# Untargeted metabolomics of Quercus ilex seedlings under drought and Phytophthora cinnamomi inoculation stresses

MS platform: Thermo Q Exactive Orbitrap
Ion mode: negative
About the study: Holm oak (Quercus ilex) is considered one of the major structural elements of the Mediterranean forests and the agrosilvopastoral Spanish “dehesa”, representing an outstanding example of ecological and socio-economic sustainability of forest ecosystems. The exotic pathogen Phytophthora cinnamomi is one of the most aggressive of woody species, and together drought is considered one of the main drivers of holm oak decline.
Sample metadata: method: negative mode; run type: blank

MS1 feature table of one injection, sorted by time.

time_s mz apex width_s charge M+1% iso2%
797 113.555 1.9e6 4 - - -
797 382.940 1.8e6 2 - - -
797 178.978 1.7e6 11 - - -
797 294.914 1.3e6 3 - - -
797 289.934 1.1e6 3 - - -
797 421.914 9.4e5 1 - - -
797 478.922 6.7e5 2 - - -
797 236.887 5.5e5 8 - - -
797 152.978 5.5e5 2 - - -
797 264.882 4.6e5 8 - - -
797 377.866 4.5e5 3 - - -
797 414.858 4.0e5 11 - - -
797 206.892 3.6e5 3 - - -
797 131.944 3.5e5 5 - - -
797 318.853 3.1e5 6 - - -
797 268.907 2.7e5 2 - - -
798 387.114 1.6e6 2 - - -
798 254.926 8.9e5 4 - - -
798 158.991 7.3e5 5 - - -
798 289.033 6.4e5 3 - - -
798 154.905 6.3e5 12 - - -
798 266.882 5.8e5 3 - - -
798 300.932 4.0e5 2 - - -
798 277.054 3.8e5 2 - - -
798 146.923 3.5e5 4 - - -
798 112.420 2.7e6 3 - - -
798 248.909 1.4e6 5 - - -
798 456.846 7.1e5 5 - - -
798 154.933 4.5e5 6 - - -
798 258.915 2.5e5 3 - - -
798 431.192 2.2e5 1 - - -
798 426.856 2.1e5 3 - - -
798 212.939 1.3e6 8 - - -
798 434.864 1.1e6 15 - - -
798 398.857 8.7e5 6 - - -
798 300.881 6.6e5 5 - - -
798 304.862 4.5e5 5 - - -
798 420.839 3.4e5 5 - - -
798 252.891 3.3e5 6 - - -
798 210.910 3.0e5 7 - - -
798 554.823 2.7e5 3 - - -
798 332.897 1.9e5 7 - - -
798 322.863 1.8e5 3 - - -
799 278.899 2.8e6 8 - - -
799 336.887 2.7e6 12 - - -
799 284.916 2.6e6 13 - - -
799 330.870 1.6e6 9 - - -
799 110.985 1.5e6 5 - - -
799 302.865 7.6e5 6 - - -
799 296.871 6.1e5 9 - - -
799 450.828 5.7e5 6 - - -
799 158.925 5.4e5 23 - - -
799 112.421 5.3e5 3 - - -
799 180.931 4.9e5 12 - - -
799 532.841 4.8e5 9 - - -
799 162.049 3.7e5 10 - - -
799 178.884 3.4e5 14 - - -
799 348.843 3.3e5 8 - - -
799 136.863 3.3e5 6 - - -
799 306.861 3.3e5 5 - - -
799 298.867 3.2e5 1 - - -
799 207.967 3.1e5 6 - - -
799 179.892 2.9e5 7 - - -
799 446.820 2.1e5 5 - - -
799 436.813 1.9e5 3 - - -
799 472.811 1.9e5 3 - - -
799 117.929 2.1e6 83 - - -
799 184.944 8.3e5 11 - - -
799 316.853 6.9e5 11 - - -
799 264.910 4.9e5 7 - - -
799 190.897 3.1e5 5 - - -
799 237.897 3.1e5 26 - - -
799 152.904 2.8e5 19 - - -
799 310.915 2.5e5 5 - - -
799 138.970 2.4e5 9 - - -
799 166.961 2.3e5 13 - - -
799 218.904 2.3e5 4 - - -
799 230.944 2.0e5 8 - - -
799 186.939 2.0e5 5 - - -
799 570.788 1.9e5 3 - - -
799 158.928 1.8e5 6 - - -
799 370.825 1.7e5 4 - - -
799 96.966 9.7e5 2 - - -
799 428.846 6.8e5 9 - - -
799 118.927 6.0e5 19 - - -
799 251.077 3.5e5 6 - - -
799 377.816 3.1e5 12 - - -
799 330.879 3.1e5 13 - - -
799 208.884 2.9e5 8 - - -
799 354.837 2.8e5 7 - - -
799 238.910 2.5e5 8 - - -
799 414.831 2.4e5 3 - - -
799 282.921 2.3e5 7 - - -
799 250.866 2.1e5 7 - - -
799 296.894 1.8e5 12 - - -
800 232.902 8.9e5 12 - - -
800 184.957 7.6e5 9 - - -
800 262.921 3.9e5 10 - - -
800 266.905 2.7e5 10 - - -
800 452.814 2.4e5 3 - - -
800 390.849 2.2e5 10 - - -
800 377.860 2.1e5 3 - - -
800 445.803 2.0e5 5 - - -
800 205.034 1.7e5 4 - - -
800 180.900 1.6e5 5 - - -
800 218.932 3.4e5 16 - - -
800 404.874 3.2e5 5 - - -
800 356.833 1.7e5 6 - - -
800 277.033 8.0e5 23 - - -
800 219.951 4.9e5 10 - - -
800 210.950 3.3e5 12 - - -
800 210.884 3.1e5 9 - - -
800 156.900 2.1e5 6 - - -
800 248.866 1.6e5 14 - - -
801 89.024 1.6e6 4 - - -
801 109.029 1.6e6 12 - - -
801 101.024 1.1e6 57 - - -
801 97.423 5.0e5 5 - - -
801 193.072 3.0e5 30 - - -
801 261.873 2.8e5 12 - - -
801 221.055 2.3e5 13 - - -
801 271.022 2.2e5 12 - - -
801 242.900 2.0e5 7 - - -
801 193.060 1.8e5 8 - - -
801 270.889 7.5e5 10 - - -
801 96.519 5.0e5 5 - - -
801 99.009 2.6e5 8 - - -
801 203.889 2.4e5 9 - - -
801 255.860 2.2e5 6 - - -
801 334.892 2.2e5 12 - - -
801 194.939 2.1e5 3 - - -
801 207.898 1.9e5 6 - - -
801 227.913 1.5e6 14 - - -
801 250.944 7.4e5 9 - - -
801 383.832 5.0e5 20 - - -
801 128.967 1.6e5 10 - - -
801 313.850 1.6e5 24 - - -
802 177.957 5.3e5 12 - - -
802 371.850 3.3e5 16 - - -
802 178.940 2.9e5 41 - - -
802 183.886 2.1e5 11 - - -
802 389.798 2.1e5 10 - - -
802 365.884 1.6e5 12 - - -
802 208.962 2.9e5 9 - - -
802 159.899 2.0e5 14 - - -
802 222.950 3.0e5 12 - - -
802 103.040 2.5e5 28 - - -
802 283.835 2.5e5 17 - - -
802 444.819 2.1e5 20 - - -
803 125.024 3.0e6 8 - - -
803 361.850 3.5e5 24 - - -
803 194.956 2.9e5 28 - - -
803 456.799 2.3e5 13 - - -
803 616.682 1.8e5 15 - - -
803 283.103 1.6e5 22 - - -
803 110.985 1.2e6 17 - - -
803 510.859 2.5e5 11 - - -
803 177.056 3.3e5 28 - - -
803 336.840 3.0e5 22 - - -
803 435.804 2.5e5 19 - - -
803 199.940 1.7e5 29 - - -
803 249.862 1.7e5 7 - - -
803 462.798 1.6e5 8 - - -
804 345.834 2.2e6 29 - - -
804 412.882 2.0e6 33 - - -
804 294.871 6.9e5 21 - - -
804 346.843 4.8e5 18 - - -
804 487.776 4.0e5 15 - - -
804 278.855 3.8e5 28 - - -
804 432.773 3.0e5 18 - - -
804 426.807 2.8e5 19 - - -
804 341.850 2.8e5 31 - - -
804 295.812 2.0e5 19 - - -
804 532.793 1.8e5 8 - - -
804 315.845 2.1e6 40 - - -
804 193.952 3.7e5 12 - - -
804 585.753 3.6e5 20 - - -
804 242.894 2.6e5 6 - - -
804 78.956 2.2e5 8 - - -
804 275.853 2.0e5 11 - - -
804 248.858 1.7e5 8 - - -
805 96.966 8.8e5 3 - - -
805 98.974 1.7e6 40 - - -
805 338.874 2.3e5 13 - - -
805 115.040 1.6e5 29 - - -
805 96.938 1.6e5 10 - - -
805 410.791 6.9e5 21 - - -
805 231.863 5.9e5 23 - - -
805 194.900 3.1e5 11 - - -
806 113.556 8.9e5 1 - - -
806 381.811 3.0e5 18 - - -
806 112.946 2.8e5 5 - - -
806 390.900 2.5e5 15 - - -
806 661.747 1.7e5 38 - - -
806 241.860 1.6e5 3 - - -
806 293.863 3.3e6 48 - - -
806 99.009 2.5e5 2 - - -
806 476.778 2.1e5 10 - - -
806 202.907 4.7e5 44 - - -
807 113.556 9.0e5 3 - - -
